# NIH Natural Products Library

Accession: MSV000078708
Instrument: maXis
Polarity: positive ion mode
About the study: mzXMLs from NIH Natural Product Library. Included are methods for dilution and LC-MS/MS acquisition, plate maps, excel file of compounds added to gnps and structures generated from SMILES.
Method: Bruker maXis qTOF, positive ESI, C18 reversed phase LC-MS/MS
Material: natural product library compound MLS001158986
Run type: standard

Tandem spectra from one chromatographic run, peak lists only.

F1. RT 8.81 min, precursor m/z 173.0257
strong (>30%): 160.0991 158.0970 171.1042 159.0931 104.0518 146.0966 118.0639 145.0808 131.0583 146.0750 157.0848 135.9401 129.0677
medium (5-30%): 155.0612 156.0615
weak (<5%): 160.1506

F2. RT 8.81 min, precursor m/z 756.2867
strong (>30%): 685.4343 647.4476 535.3290 265.9536 674.4661 686.4269 405.1816 687.4413
medium (5-30%): 754.4886 125.0944 127.1687 613.0483 423.2568 465.2218 517.3083 689.4814 193.0073 346.1993 481.3031 479.4013 669.4642 216.9057 401.1158 495.2608 350.0241 351.7950 661.3705 270.9624

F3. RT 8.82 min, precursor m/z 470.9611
strong (>30%): 172.1157
medium (5-30%): 116.0531 469.3259 173.1162 469.3846 117.0561 184.8852 450.2393 164.0223 412.0876 128.1401 217.1021 468.5343 174.1295 283.2163 450.4167 129.9873 340.1637 200.0520 133.1261 269.0291 442.1172 469.2756 168.9734 201.0921 426.3086 250.1361 334.1449

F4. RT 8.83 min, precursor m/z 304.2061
strong (>30%): 212.2348 211.8093 213.2397 276.1634
medium (5-30%): 171.1015 284.0039 149.0559 274.1759 290.1717 249.0921 228.7473

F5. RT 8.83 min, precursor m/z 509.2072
strong (>30%): 507.3323 367.3352 186.0398 253.1765 506.3439 279.3210 470.6995 372.1765 172.1079 221.8343 507.2568 247.1234 214.1532 397.2252 447.3217 507.4745 315.2788 142.0593 408.7733 180.0435 371.1566 386.0960 443.2102 453.0012 469.3360 506.4323 438.3547 471.0925

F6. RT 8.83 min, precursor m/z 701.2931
strong (>30%): 226.9503 459.3220 302.1363 304.1307 394.2336 357.1496 375.1705 589.3795 421.2057 432.2589 460.2676 228.9665 375.2198 589.4391 657.4249 456.7493
medium (5-30%): 348.1992 162.0933 269.9477 312.3055 699.4946 120.9510 139.0768 156.9853 182.8907 256.1414 417.3810 409.1758

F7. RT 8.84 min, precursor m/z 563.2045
strong (>30%): 561.3815 226.9508 158.9646 560.3803 281.2936 172.1210 107.9676 169.8905 289.1588
medium (5-30%): 356.1273 282.2960 443.3065 96.1324 400.4463 561.4133 287.0273 296.6901 129.9851 287.1453 436.0825 153.0528 560.5867 283.2833 502.7083 561.0062 243.9424 474.3422 551.9964

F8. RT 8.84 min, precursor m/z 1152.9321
strong (>30%): 1151.2872 226.9481
medium (5-30%): 228.0399 234.8920 280.7498 499.9054 129.9873 191.1013 293.9744 925.9033 230.9373 567.0421 961.0532 498.9269 524.8346 837.8079 281.0453 283.0421 300.1213 265.9600 267.0116 437.1841 445.2782 953.6082 299.0533 950.2860 430.0686 443.1389

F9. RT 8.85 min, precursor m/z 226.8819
strong (>30%): 210.1056 209.1073 158.0954 170.0834 126.0892 194.0860 212.1263 182.0842 131.0870 183.0928 169.0771 143.0742 166.0602
medium (5-30%): 135.0552 125.1679 163.8491

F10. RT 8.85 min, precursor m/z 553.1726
strong (>30%): 550.6223 497.2798 551.6215 498.2857 298.3460 441.2090 551.3428 271.2837
medium (5-30%): 243.1319 297.3351 518.3215 441.2155 172.8765 279.8570 312.1734 551.3901 499.2829 547.7451 220.1480 338.2725 549.6285 129.9852 199.0934 329.2300 296.3339 311.2949 549.7919 184.8880

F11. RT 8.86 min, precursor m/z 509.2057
strong (>30%): 506.3323 507.3193 158.9616 129.9852 325.8945 172.1240 271.1493 116.0506 371.1633 282.1591 337.8626 469.3192 330.1769 397.2469 317.9843 373.1718 374.9078 422.2299 438.2467 242.8589 322.1507 341.1742 462.2703 463.3321 205.9849 442.7204 471.3564 507.2616

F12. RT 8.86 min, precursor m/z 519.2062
strong (>30%): 517.3676 407.2486 297.0332 499.2829 122.0964 184.8940 241.1004 298.3518 368.1293 482.3081 507.5979 516.3704 517.3158 461.2097 158.9766 269.8694 197.0011 210.9847 333.1747 427.3533 434.4800 158.9591 517.2753 408.2908 513.9039 311.2914 351.2318 408.2524

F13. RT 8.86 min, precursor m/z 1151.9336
strong (>30%): 285.0166 226.9504 373.0872 372.1076 718.9246 295.1120 300.0525 149.0414 449.1212 218.9154 326.9553 417.0276 356.0753 432.1268 167.0539 872.9361 118.1526 299.0655 362.0297 931.6843 297.0984 940.6880 223.0710 473.9178 602.4213 862.3719 241.0664 248.0317

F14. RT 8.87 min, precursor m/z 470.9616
strong (>30%): 172.1140 116.0530
medium (5-30%): 173.1192 469.3911 134.9997 118.0500 95.9415 175.1053 288.0331 128.1460 469.2870 143.8966 329.1578 184.8911 217.0963 185.1181 212.1600 111.0920 210.0692 211.0830 433.3771 156.8009 283.9840 468.4613 287.0274 403.2913 180.0382 469.3304

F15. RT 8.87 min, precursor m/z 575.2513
strong (>30%): 463.2959 573.3975 181.0625 389.8046 573.4443 542.8279 351.1736 464.2992 325.2229 485.7234 172.1132 199.1523 268.3120 254.1340 503.3112 511.4299 539.3003 335.7733 551.8237 158.9666 558.4261 297.0984 242.9581 573.3092 151.0234 463.3535 298.3587 371.1637

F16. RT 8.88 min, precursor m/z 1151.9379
strong (>30%): 239.0896 356.0755 226.9527 371.1201 469.9323 262.8598 431.0789 719.8800 300.2076 358.0741 265.9579 446.1205 811.4962 605.9115 592.8073 986.2670 542.8047 668.8596 375.0966 268.9905 124.1613 355.0638 361.0457 583.8860 359.0253 507.0912 286.0067 294.9342

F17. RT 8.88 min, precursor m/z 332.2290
strong (>30%): 240.2656 154.9993 317.2044 330.2817
medium (5-30%): 257.0868 200.1422 163.1136 198.1481
weak (<5%): 177.8843 230.8059

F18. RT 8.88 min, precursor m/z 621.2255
strong (>30%): 619.4346 265.9624 269.2452 240.9551 579.2831 294.2135 310.3159 489.9302 618.9167 475.2879 555.3826 198.1481 415.2858 503.3112 158.9666 174.1217 338.4079 508.3694 604.2985 618.6940 252.8727 453.1328 551.3516 618.4266 107.9614 200.9539 313.1974 198.9726

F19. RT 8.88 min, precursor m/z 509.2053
strong (>30%): 507.3278 172.1158 469.3492 371.1599 330.1877 270.0067 184.8988 505.8058 302.8480 467.3076 373.1218
medium (5-30%): 361.2727 329.1722 389.1801 407.3583 470.3457 506.3384 397.2389 472.0955 360.1311 440.1779 507.1316 507.4453 322.3293 441.2349 324.1649 335.2447 358.2828

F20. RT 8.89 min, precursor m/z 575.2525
strong (>30%): 463.3047 573.4246 371.1613 351.1719
medium (5-30%): 372.1612 464.2979 573.3201 227.9708 175.9517 236.1566 466.3313 526.5779 354.1844 352.1920 389.2153 335.1571 573.3533 248.1194 433.4226 135.0066 184.8798 244.8416 572.8961 465.3218 380.2750 238.0014 411.3083 229.1081

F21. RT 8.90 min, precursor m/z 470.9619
strong (>30%): 172.1156 116.0516
medium (5-30%): 173.1174 469.3293 149.0827 329.1746 114.9469 129.9853 174.0377 287.1521 158.9615 202.8883 469.3888 117.0691 468.4439 468.5473 128.0815 416.2312 111.0919 218.0709 306.2134 287.0576 427.5218 297.1188 468.3793 132.0010 172.0610 184.9746

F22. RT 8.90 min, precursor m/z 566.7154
strong (>30%): 226.9508 564.3728 563.3710 122.1029
medium (5-30%): 364.8981 158.9661 258.2688 458.2522 563.4791 481.2620 211.1060 298.3483 295.1050 532.8396 125.0565 512.1636 122.9798 159.9593 563.8997 327.3259 465.3347 525.4048 112.1201 199.0596 408.2343 472.0218 485.3549 563.8508

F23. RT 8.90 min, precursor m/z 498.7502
strong (>30%): 158.9642 371.1712 149.9588 172.1121 161.1218 497.2213 372.1573 496.2942
medium (5-30%): 116.0548 367.1408 495.2971 317.1795 258.0002 367.2323 226.9413 495.8510 141.0601 352.0937 460.2055 491.8129 497.1769 496.0415 496.8486 496.1169

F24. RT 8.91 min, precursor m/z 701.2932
strong (>30%): 226.9536
medium (5-30%): 158.9635 320.1069 698.9622 589.3777 698.4995 319.2493 508.5891 481.2158 375.1884 549.0219 478.2820 669.8892 157.8093 135.0020 297.9393 699.4865 172.1132 228.0309 311.2883 329.2443 362.9055 282.8551 449.3150 287.1386 335.2191 219.1038 358.2224

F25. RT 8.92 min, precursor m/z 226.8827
strong (>30%): 210.1159 169.0847 209.1356 171.0943 182.0815 135.1014 197.1054 168.0924
medium (5-30%): 196.0998 212.1309 183.1008 186.1077 195.1088

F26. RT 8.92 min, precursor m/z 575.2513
strong (>30%): 463.3014 464.3120 573.4305 469.3145 371.1704 487.3080 324.3655 226.9540 448.3410 465.3390 354.1582 389.1721 465.2875 237.1424 551.0663
medium (5-30%): 461.4702 532.8763 484.9647 192.0904 541.3449 145.9571 127.0071 130.1553 314.3784 332.7820 295.1768 505.4073 532.3894

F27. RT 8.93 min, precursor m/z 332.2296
strong (>30%): 240.2697
medium (5-30%): 148.1195 241.2857 224.2747 128.9547 212.2411 242.1026 317.2007 330.2816 129.9851 314.2972 287.1150

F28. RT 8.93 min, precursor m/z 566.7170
strong (>30%): 564.3782 158.9638 226.9512 563.3809 564.5490 533.0555 160.0826 287.1150 564.6230 122.1017 282.2893 129.9863 469.3317 564.6703
medium (5-30%): 270.9787 431.2830 533.8324 462.1075 310.3123 110.0789 336.1416 263.0630 395.7922 546.4646 563.4791 563.4460 265.9471 505.5147

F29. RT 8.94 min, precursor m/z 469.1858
strong (>30%): 172.1149
medium (5-30%): 116.0515 173.1165 156.1164 158.9655 129.9903 253.0217 396.7000 427.1767 174.1219 286.0311 329.1668 337.0768 416.3332 317.1231 183.0337 284.0208 415.3875 117.0541 124.9988 284.3398 331.2593 467.2650 385.2484 425.1634 399.1853 274.2026 308.0519

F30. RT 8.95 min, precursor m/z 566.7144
strong (>30%): 226.9485 158.9630 564.4015 563.3713 198.0026 475.7657 129.9884 564.4785 228.9562 311.2916 227.9581 158.9436
medium (5-30%): 252.8698 273.9324 215.1187 289.7857 407.4229 184.8828 561.1854 135.0854 563.0169 160.9679 265.9636 565.1109 533.3503 389.1294 564.6040

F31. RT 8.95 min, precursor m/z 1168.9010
strong (>30%): 226.9496 362.9193 1167.2656 420.8780 352.8900 242.9304 404.4755 828.7839 488.9927 158.9617 216.9177 422.8889 454.1909 478.1476 218.9214 355.3545 421.9071 559.7490 716.0037 554.8969 716.8240 1126.4106 270.9823 486.9088 508.1544 717.1225 265.9496 847.0754

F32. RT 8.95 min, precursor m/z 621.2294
strong (>30%): 619.4399 216.9265 265.9588 388.2583 435.3617 611.8423 552.4420 618.4240 311.2966 317.0594 366.9124 243.9365 363.1897 536.6510 540.0128 470.3159 560.4413 180.1078 247.2207 284.2593 107.9677 163.9333 286.0675 545.3864 618.5955
medium (5-30%): 335.0373 587.3977 600.5084

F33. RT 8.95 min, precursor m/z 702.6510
strong (>30%): 226.9509 158.9640
medium (5-30%): 295.9539 669.4573 700.4474 670.3795 670.5031 142.9338 297.2839 556.4530 475.4185 431.2670 156.9905 227.9561 267.0781 498.1055 574.3364 260.1501 281.0037 699.4809 430.9246 226.9955 362.9091 374.2532 477.2481 632.5133 633.4647 652.3784

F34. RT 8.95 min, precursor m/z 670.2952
strong (>30%): 311.2934 283.2639 312.2961 446.2635 558.3745 559.3903 284.2679 447.2482 158.9692 264.9260
medium (5-30%): 625.7491 226.9537 641.4041 200.8187 295.1533 121.0149 619.3580 314.1036 535.4253 107.9677 313.2923 423.2163 518.2357 108.0815 592.8417 312.2228 381.2547 647.7809

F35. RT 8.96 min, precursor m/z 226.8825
strong (>30%): 210.1147 183.0901 114.9576 184.0933 212.1282 214.1417 223.1407 181.0786 198.0949 194.0955 197.1799 143.0744 196.1082 209.1056 210.0895 141.0602 169.0809 157.0804 198.1173 197.1017 167.0799 182.0789 199.1187
medium (5-30%): 158.9641 179.0755 225.1281 129.0633

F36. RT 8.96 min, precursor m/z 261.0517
strong (>30%): 247.1267 235.1210 191.2060 234.1150
medium (5-30%): 232.1125 154.1827 150.0271 203.8875

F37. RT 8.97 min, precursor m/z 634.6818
strong (>30%): 226.9512 158.9625
medium (5-30%): 631.4290 211.0657 283.2600 315.9014 632.4679 601.2056 160.9703 184.8880 226.9174 563.3377 242.8496 362.9425 311.2902 471.1187 593.3842 485.3639 106.9526 570.3887 213.1120 285.2465 309.2685 590.5562 605.4000 138.9290 294.9445 366.9059

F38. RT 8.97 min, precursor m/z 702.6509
strong (>30%): 226.9491 669.4513 430.9031 158.9635 665.4565 120.8833 699.5012 700.6686 654.4435 154.0715 181.9044 278.2777 432.9174 666.9206 669.9607 699.4720 217.0788 352.8973 633.4894 302.2215 692.8305 698.6629 227.9589 228.9456
medium (5-30%): 330.2203 629.3035 669.2819 698.9944

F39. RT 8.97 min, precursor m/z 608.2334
strong (>30%): 606.4063 605.4176 335.0693 226.9473 318.0492 566.2729 255.2298 270.1506 282.3016 565.3992 310.3138 564.2766 606.4366 316.0632 113.0895 129.9870 209.9885 266.9998 105.0633 283.2500 566.3096 302.0277 213.0103 232.1095 504.6830 523.2192 130.1531 231.0464

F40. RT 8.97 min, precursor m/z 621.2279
strong (>30%): 619.4484 619.4083 163.0832 107.9614 197.9801 287.1556 173.0886 198.1285 410.1267 538.4549 584.3575 333.0764 618.3971 129.9870 310.2774 315.0606 431.2585 221.9619 207.0742 519.2462 603.0908 452.2986 505.2733 531.3840 317.1761 560.4881 618.4581 200.9511

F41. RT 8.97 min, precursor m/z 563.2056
strong (>30%): 561.3646 158.9630 561.4042 492.7803 144.8628 281.2934 560.3798 559.9276 489.9788 561.3130 452.1590 226.9471 536.1523 429.3189
medium (5-30%): 132.9862 137.8707 181.9447 457.3369 315.0141 495.2132 180.0970 536.4570 393.1992 519.0784 282.2961 560.5211 217.0436 252.0411

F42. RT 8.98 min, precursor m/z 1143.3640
strong (>30%): 355.0690 219.1744 371.1016 360.0271 866.5230 371.9614 278.9820 105.0265 729.2662 341.0602 226.9467 142.9076 297.0862 445.1194 1108.2283
medium (5-30%): 341.1411 372.1065 267.0063 741.2034 301.0980 407.0812 429.0948 282.0521 865.5081 148.0687 184.9557 221.9708 430.8948

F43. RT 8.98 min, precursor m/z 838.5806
strong (>30%): 226.9499 363.9260 294.9361 158.9632 296.9989 98.9967 165.0205 619.2947
medium (5-30%): 122.1448 362.9253 100.1127 122.8475 304.9715 159.9644 242.9830 289.1658 728.5032 683.5058 220.1067 432.9257 397.1676 507.1227 554.3888 337.4165 584.3287 237.1456 276.9248 835.5833

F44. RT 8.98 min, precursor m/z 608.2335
strong (>30%): 605.4170 335.0713 333.0618 300.0275 226.9531 301.0251 316.0642 563.2742 564.2468 135.0065 273.0761 606.4349 288.0058 312.3101 605.6245 253.0751 272.0673 282.2793 466.1590 129.9869 175.9516 564.3010 585.0065 231.0430 265.9663 327.2320 336.0609 605.3362

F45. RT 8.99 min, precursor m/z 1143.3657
strong (>30%): 355.0736 865.5322 356.0688 281.0599 844.5616 626.3753 430.8984 300.0648 465.2442 299.0713 621.2950 452.2049 226.9509
medium (5-30%): 647.3745 150.0562 326.9549 357.0656 445.1201 715.0759 220.1713 517.3561 188.9065 303.0139 437.2093 463.8715 831.8619 315.9328 430.3450

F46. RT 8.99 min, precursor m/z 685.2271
strong (>30%): 225.0383 682.5322 430.0849 226.9524 683.4372 355.0585 299.0576 616.1266 621.3965 621.4366 341.0209 214.1152 361.0264 683.5681 575.3325 595.5622 683.7130 221.0826 236.1503 259.9923 342.9295 396.9132 470.2589 667.4543 223.0571 311.2858 429.0948 553.7697

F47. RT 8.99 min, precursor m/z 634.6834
strong (>30%): 226.9513 158.9605
medium (5-30%): 220.1329 198.1058 530.3914 570.3404 598.8765 371.1518 632.5271 311.2969 338.0232 163.0397 211.9917 436.8848 309.2786 157.9442 283.2697 523.2351 600.9023 461.3501 329.1321 503.1544 208.1350 312.2890 632.4468 531.3655 574.4926 253.7753

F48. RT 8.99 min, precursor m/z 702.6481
strong (>30%): 226.9494 158.9622
medium (5-30%): 699.4934 700.4804 116.0826 250.1832 669.4837 564.7361 669.9556 676.3897 147.0555 294.9301 177.0939 449.2851 616.2402 670.9296 159.9667 642.2448 670.4650 217.0814 419.2370 204.1715 619.3858 227.9525 293.1592 699.9799 212.2091 362.9278

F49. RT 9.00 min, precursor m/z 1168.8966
strong (>30%): 226.9509 265.9616 1167.2311 275.2214 228.9573 521.8884 777.8231
medium (5-30%): 267.9630 430.9055 158.9689 629.0630 583.8854 588.4003 251.1821 474.9230 423.9815 243.9534 363.8682 469.9050 508.1444 796.7819 148.1097 373.2213 425.0600 362.9279 439.1299 363.9366 417.8851

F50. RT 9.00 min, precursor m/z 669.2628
strong (>30%): 283.2644 311.2947 135.0065 122.0127 226.9519 312.2976 243.9485 446.2392 223.1344
medium (5-30%): 334.1338 498.0157 232.1364 158.9639 376.9062 392.2797 297.2867 104.9917 128.9998 427.3157 278.0716 284.2587 178.9448 642.4516 148.9635 219.7463 313.3063 121.0144 351.2089

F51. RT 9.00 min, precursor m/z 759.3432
strong (>30%): 226.9509 265.9633 648.4433 647.3643 210.0979 647.4507 216.9164 156.2032 362.9235 171.0988 346.1768 244.0013 243.9388 176.1443 477.0245 756.5120 584.4193 388.9559 548.1544 242.8493 259.0849 281.0432 129.9850 402.3880 561.3123 691.4263 250.2524 406.9040
